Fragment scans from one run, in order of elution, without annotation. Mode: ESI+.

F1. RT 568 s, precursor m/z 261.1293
261.1305 100
231.0339 12
159.0948 6
165.1628 5
213.1300 5
217.8866 4
246.0565 4
249.9219 3

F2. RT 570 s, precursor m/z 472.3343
472.3311 100
267.1743 47
98.9839 45
296.2383 34
177.0884 33
429.9207 31
380.2804 30
213.0871 27
203.0220 26
304.9839 26
119.0863 25
297.2142 25
426.3411 25
451.3501 22
470.1914 22
104.9944 21
441.8108 21
268.9532 20
425.3244 19
430.9786 19
355.2617 18
202.1078 16
308.8159 15
353.9371 14
467.6978 14

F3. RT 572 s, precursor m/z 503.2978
233.8228 100
501.3433 100
335.0303 91
283.0268 88
439.8025 88
500.4082 88
399.2396 84
334.0884 81
366.1778 69
205.1376 66
250.1874 59
415.7891 59
151.0591 56
386.8180 53
447.2429 50
457.2843 50

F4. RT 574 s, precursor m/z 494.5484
98.9845 100
435.3540 34
155.0132 27
358.4201 25
477.8382 25
435.2731 24
436.3656 22
227.2049 22
334.8109 22
492.3694 20
464.5225 19
87.0468 17
267.1692 17
288.8432 17
116.9930 16
176.1531 16
243.1201 16
272.8095 16
205.1100 16
438.2373 16
489.6899 16
228.2069 15
310.8117 14
97.1036 14
99.1166 14
198.2216 14
454.3280 14
489.8147 14
131.1063 12
457.3360 12
479.4851 11
481.2231 11
345.2039 10

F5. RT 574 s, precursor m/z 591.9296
283.2640 100
589.3607 55
591.9327 54
588.3956 51
227.2089 50
590.3510 46
589.4616 44
256.2392 35
215.1505 34
175.1348 30
118.0836 26
310.3170 26
280.1948 24
270.7276 23
589.1820 23
159.1145 22
558.2466 22
285.7137 21
154.0523 21
255.2438 20
589.5552 19
139.0475 18
333.0063 18
352.2400 18
543.3041 18
134.1062 18
489.9308 18
311.3134 17
475.2717 17
213.0094 16

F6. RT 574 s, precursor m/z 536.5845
282.2812 100
284.2904 23
283.2842 15
479.3242 14
260.2360 12
371.2329 11
489.8076 10
414.1493 10
163.1469 9
87.0449 9
135.0998 9
215.1345 9
415.7988 9
145.0839 8
173.1191 8
279.2989 8
300.3083 8
363.1688 8
235.1642 8
257.1392 8
440.2776 8
146.0838 8
299.3039 8
503.3046 8
250.2490 7
497.2943 7
534.8788 7
225.0403 7
262.2563 7
415.2243 7
198.8924 7
293.0605 6
319.1787 6
477.2114 6
533.4159 6
457.3002 6

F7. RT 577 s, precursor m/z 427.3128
427.3083 100
165.0953 11
384.7372 10
171.0835 9
406.4263 9
212.0640 9
106.0727 8
177.1142 8
310.3161 8
216.9287 7
258.1152 7
387.2182 7
424.4828 6
425.3677 6
231.0649 5
389.2487 5
149.0848 5

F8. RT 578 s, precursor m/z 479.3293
479.3328 100
98.9846 84
313.2658 19
211.1663 17
227.2064 15
111.1177 14
173.1303 13
133.0915 13
310.8030 13
268.1679 12
228.2322 11
264.1984 10
417.3004 10
439.3503 10
477.2039 10
477.2892 10
257.2710 9
201.0767 9
477.2582 8
477.4233 8
311.0337 8
300.2015 7
435.3543 7
124.9360 7

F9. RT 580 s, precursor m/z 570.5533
284.2923 100
552.5377 81
553.5482 43
227.1971 42
266.2852 27
298.3074 21
567.4625 20
568.5685 20
303.3215 19
123.1156 19
552.4662 17
534.5173 15
177.1117 15
239.0008 15
552.1245 13
567.3076 13
327.3083 13
233.9148 13
395.8396 13
313.2745 12
567.8470 12
487.3960 11
527.3602 11
567.5665 11
326.2680 11
553.5980 11
117.0903 11
523.5180 11
89.0609 10
95.0864 10
308.3056 10
553.3505 10
465.4213 10
99.1170 9
254.2870 9
311.3146 9

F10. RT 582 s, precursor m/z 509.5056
509.5074 100
282.2813 53
254.2451 31
299.3075 23
253.2635 21
98.9851 15
227.2015 11
229.1280 10
283.2668 10
507.3227 10
506.5318 10
120.8422 7
507.3840 7
281.2882 7
89.0574 6
190.9109 6
83.0836 6
219.1376 6
185.9505 5
271.2724 5
465.3300 5
284.2827 5
450.2924 5
311.1606 5
203.1316 5
85.1010 4
182.8882 4
133.0621 4
284.1762 4
467.3513 4
493.3328 4

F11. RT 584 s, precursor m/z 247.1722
124.0876 100
247.1683 26
148.0860 14
125.0883 9
83.0619 7
206.1449 6
245.2982 5
206.2110 5
218.9332 5
165.1131 4
124.0580 4

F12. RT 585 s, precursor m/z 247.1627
124.0875 100
206.1449 11
125.0917 11
165.1140 9
238.9445 8
207.1206 4

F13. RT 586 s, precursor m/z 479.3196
479.3250 100
98.9881 19
435.3611 13
116.9925 12
133.0940 10
89.0681 8
267.1780 7
477.3139 7
436.3517 7
242.2879 6
465.3521 6
456.9700 5
462.5169 5
458.2158 5
286.1826 5
227.1940 5
311.1325 5
191.9118 4
244.0778 4
312.1447 4
364.1780 4
456.9283 4
465.3853 4
459.2693 4
124.9426 4
432.3569 4
311.2930 4
394.1683 4
476.3462 3
476.4330 3
153.0002 3

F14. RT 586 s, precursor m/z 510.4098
508.5827 100
254.2530 22
78.9654 14
170.9287 11
306.0611 11
253.2735 10
95.0848 10
157.0848 10
201.0168 10
453.8501 10
228.2039 9
157.1121 9
178.9774 9
327.2211 9
333.3059 8
298.8090 8
507.3391 8
510.4026 8
283.2627 7
311.3130 7
394.8058 7
447.3925 7
466.3726 7
271.2719 7
299.3068 7
508.5183 7
116.9958 6
215.1684 6
243.1019 6
249.1805 6
465.3676 6
451.2067 6
479.8366 6
506.9538 6
507.2970 6
507.5302 6

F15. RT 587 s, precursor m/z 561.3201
559.3861 100
561.3169 77
559.5215 22
310.3103 16
282.2839 11
124.0892 10
249.1869 8
525.9836 7
558.5595 7
98.9843 6
525.3521 6
527.3784 5
543.6078 5
477.3125 5
281.2907 5
357.1768 5
515.3077 4
526.5142 4
541.3205 4
558.4171 4
399.3275 4
516.3068 4
162.9297 4
558.9827 4
130.0607 4
520.8098 4
558.2549 3

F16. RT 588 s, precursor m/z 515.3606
515.3534 100
446.1346 11
177.1118 10
512.5147 10
98.9810 8
161.0793 8
308.8486 7
512.3934 6
418.9531 6
513.3480 6
444.9859 6
181.9534 5
262.2570 5
457.3564 5
513.3904 5
469.2370 5
473.1992 5
286.8052 4
381.8077 4
499.3327 4
513.5119 4
468.2772 4
473.2736 4

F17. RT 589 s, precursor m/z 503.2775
503.2845 100
457.2756 20
458.2736 11
501.3277 10
384.0108 8
179.0554 8
501.3768 8
275.1046 7
336.9893 7
221.2308 7
449.2723 7
345.1840 6
355.2846 5
298.8932 5
399.2299 5
227.2020 5
459.1885 5
460.8522 4
175.1252 4

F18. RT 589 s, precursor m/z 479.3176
479.3207 100
98.9821 35
311.1373 19
227.2045 18
256.2778 12
312.1507 10
242.2826 10
322.7840 9
171.9989 9
181.0850 9
311.3018 9
126.0913 7
340.7760 7
124.9361 7
371.2194 7
476.2858 7
476.9770 7
477.2337 7
382.2067 6
253.1425 6
417.2904 6
414.2194 5
302.8307 5
476.3350 5

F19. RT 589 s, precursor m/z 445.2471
445.2408 100
443.3401 56
443.3008 17
399.2386 15
133.0879 14
400.2534 11
341.1866 8
371.2364 7
82.9465 7
135.1142 7
268.8218 5
402.9020 4

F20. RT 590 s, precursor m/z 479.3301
98.9855 100
142.9514 23
153.0939 19
435.3618 18
465.3706 18
236.1521 17
267.1749 16
311.1440 15
204.1120 14
124.9116 11
310.8197 11
477.2624 11
268.3026 10
99.1065 10

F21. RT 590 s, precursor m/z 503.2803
503.2840 100
501.3862 17
107.9719 7
501.2976 7
457.2860 6
469.2947 6
339.1583 5
287.2310 5
399.2298 5
458.2696 5
500.3698 5
381.1713 4
311.2914 4
501.3504 4
439.1939 4
254.2387 3
454.0460 3

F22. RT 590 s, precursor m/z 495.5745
495.5714 100
98.9857 30
85.1019 13
493.2231 11
158.9602 10
306.8404 10
437.1942 9
77.9516 7
314.0391 7
453.3346 7
117.0896 6
283.2669 6
203.1318 6
223.1184 6
377.2316 6
270.3123 6
244.8446 5
303.3757 5
457.3637 5
379.8080 5
150.9244 5
306.1392 5
239.0699 5
489.8084 5
151.1437 5
444.8042 5
451.6525 5
493.4220 5
383.2564 4
303.8200 4
376.8900 4
381.8238 4
435.2638 4
408.7461 4
190.8718 4
280.8123 4

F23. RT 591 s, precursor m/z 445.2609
443.3313 100
443.3004 93
201.1135 52
399.2366 46
297.2065 33
385.3531 31
443.2614 30
225.0471 27
149.0434 23
341.1558 23
80.9496 20
401.2349 18

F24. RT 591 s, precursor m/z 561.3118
559.3788 100
559.5161 26
310.3118 23
559.4792 11
431.3546 9
469.2975 9
391.1717 8
379.1601 8
490.2249 8
515.3297 7
238.2125 7
89.0627 6
558.5908 6
158.9622 6
311.1498 6
425.3665 6
457.2721 6
107.9676 6
227.1944 6
224.1726 6
249.0801 6
472.3927 6
327.3401 5
492.9902 5
199.0143 5
282.2782 5
392.1003 5
400.2393 5
393.2151 5
543.4562 4
473.2613 4

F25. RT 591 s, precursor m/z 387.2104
385.2578 100
385.2907 38
287.1508 18
250.9946 17
190.9053 13
342.1974 11
371.2222 11

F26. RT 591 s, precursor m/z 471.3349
471.3296 100
391.0832 9
341.0446 7
167.0861 7
469.2155 6
468.5349 6
469.3124 6
175.0390 5
258.1384 5
413.2785 5
305.2458 4
313.2698 4

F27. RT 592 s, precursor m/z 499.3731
499.3730 100
133.0246 57
203.1313 39
87.0439 28
496.5786 27
457.3496 23
497.2383 21
457.2805 15
398.3287 15
497.5884 14
496.3054 12
162.9106 11
480.3568 10
483.3487 10
296.3347 9
458.3575 9
373.2115 9
412.3244 9
496.9351 9
485.3873 8
133.1035 8
297.1564 8
328.9257 8
163.0017 8
497.3745 8
363.9171 7
455.3120 7
459.4006 7
411.3130 7
99.9924 7
134.0263 7
155.0101 7
175.1537 6
227.1261 6
438.2091 6
162.1142 6

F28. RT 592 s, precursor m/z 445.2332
443.3399 100
443.3051 88
399.2357 38
341.1843 24
239.1256 20
442.5163 18
259.0382 16
373.9338 15
162.1150 14
440.2020 14
259.1182 13
371.1646 12
218.0962 10
400.2278 9

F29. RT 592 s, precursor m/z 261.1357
210.8856 100
134.0573 68
219.9935 52
199.1898 36
238.0246 36

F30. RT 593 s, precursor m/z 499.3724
499.3745 100
133.0242 57
87.0451 32
496.5720 18
497.3347 11
458.3414 10
497.2904 10
497.2453 8
342.3310 8
133.9763 6
232.1347 6
411.3219 5
145.0838 5
422.1657 5
455.9781 5
387.0280 5
481.3127 5
134.0295 5
186.9312 5
305.1707 5
478.4133 5
497.1968 4
497.3850 4
320.7881 4
457.3497 4
188.0677 3
413.4627 3
399.2378 3
188.1571 3
496.3363 3

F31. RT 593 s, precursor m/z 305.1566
305.1605 100
80.9490 16
285.1072 8

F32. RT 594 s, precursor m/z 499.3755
499.3726 100
133.0242 29
87.0456 17
496.5796 17
411.3188 9
203.1260 8
399.2487 6
497.2435 5
261.1678 5
98.9849 5
457.3388 4
497.3905 4
145.0846 4
268.1789 3
182.0285 3
336.1387 3
175.1528 3
497.5771 3
207.1789 3
133.0837 3
257.1461 3
411.2859 3
397.2626 3
476.4142 2
496.3345 2
152.0371 2
133.1045 2
208.0936 2
241.1032 2
495.8326 2
440.2009 2
492.8189 2
289.1532 2
457.2792 2
380.1263 2
453.2846 2

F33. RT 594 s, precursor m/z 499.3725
499.3752 100
133.0246 26
496.5731 14
411.3178 7
87.0448 6
457.2721 5
497.2344 4
203.1272 3
496.3071 3
496.3935 3
175.1493 3
254.9010 2
117.0946 2
459.3580 2
148.1215 2
214.1591 2
82.0745 2
88.0449 2
283.1816 2
321.2724 2
433.3074 2
98.9813 2
377.1928 2
133.0019 2
263.1757 2
429.3360 2
496.8227 2
256.2624 2
261.1289 2
304.1450 1
171.0148 1
293.1386 1
319.2018 1
337.2216 1
497.3025 1
497.1854 1

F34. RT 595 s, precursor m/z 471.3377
471.3341 100
188.0734 8
468.3162 7
395.6890 6
298.8773 6
397.2529 6
468.4914 6
175.0243 5
278.9837 5
468.5528 5
89.0601 5
235.1655 5
469.3882 5
469.5561 5
424.3241 4
433.0010 4
468.9825 4
251.0486 3
469.2561 3
429.1113 3
305.1709 3

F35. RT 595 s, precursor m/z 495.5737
495.5685 100
133.0237 23
493.2192 22
492.8294 11
243.2924 9
98.9867 9
454.2619 9
158.9664 8
195.1331 7
202.1428 6
268.3126 6
436.3707 6
293.9348 6
90.9784 6
219.0609 6
324.2825 6
134.0305 6
264.7941 6
115.0750 5
203.1270 5
411.3013 5
245.0621 5
147.0952 5
307.8240 5
437.2081 5
493.5838 5
465.7913 4
242.2893 4
492.3437 4
267.1310 4
284.8080 4
203.0924 4
325.0908 4
199.1405 3
471.8093 3
270.3182 3

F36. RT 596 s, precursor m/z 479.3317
98.9850 100
311.1347 19
285.2189 16
317.1324 14
476.4157 14
196.1130 13
228.1973 13
312.1341 12
245.1210 10
269.1746 10
203.1277 9
365.3560 9
431.4051 9
477.0039 9
477.3616 9

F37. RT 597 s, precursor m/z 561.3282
561.3306 100
559.3825 96
559.5182 42
515.3111 13
559.2733 13
165.0906 10
229.1492 9
355.9775 8
437.3540 8
468.4409 8
500.3791 7
528.5397 7
499.3816 7
165.1283 6
558.4622 6
325.2163 6
393.0548 6
558.2661 6
327.1976 6
278.2472 5
244.1637 5
383.0831 5
499.3044 5
96.9235 5
310.3090 5
546.5140 5
556.7928 5
255.1488 4
445.2681 4
123.8889 4
166.0789 4
282.2574 4
495.3082 4

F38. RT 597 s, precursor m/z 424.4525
424.4539 100
90.9777 6
407.2992 6
200.1919 4
404.4111 4
422.3412 4
359.0016 4
422.2636 4
151.1444 4
177.0406 4
201.1985 4
402.9868 4
146.9778 3
401.0047 3
347.1570 3
195.1275 3
189.1168 3
359.1688 3
378.3250 3
260.0137 3
125.0957 3
133.0887 2
228.2327 2
223.1150 2
258.8928 2
421.9369 2
307.1514 2
335.8021 2
380.3180 2

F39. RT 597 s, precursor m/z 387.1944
385.2587 100
341.1934 76
385.2960 52
218.9138 30
295.1849 22
100.0440 19

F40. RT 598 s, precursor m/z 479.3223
479.3233 100
98.9822 12
311.1359 10
435.3545 7
329.1704 6
314.3071 6
267.1246 5
103.1337 5
142.9466 5
340.1864 5
255.2345 5
107.0844 5
311.2883 5
319.0639 5
124.9368 4
401.2357 4
477.2741 4
208.1088 3
372.9693 3
476.2933 3
476.4058 3

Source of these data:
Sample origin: Homo sapiens
Instrument: maXis impact HD
Preparation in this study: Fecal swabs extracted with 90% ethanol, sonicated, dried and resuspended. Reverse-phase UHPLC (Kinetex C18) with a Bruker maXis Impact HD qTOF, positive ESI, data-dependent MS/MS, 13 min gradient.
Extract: 90% ethanol-water
Method: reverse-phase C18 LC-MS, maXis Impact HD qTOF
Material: stool (fecal swab)
Title: American Gut Phase 1 - Metabolomics
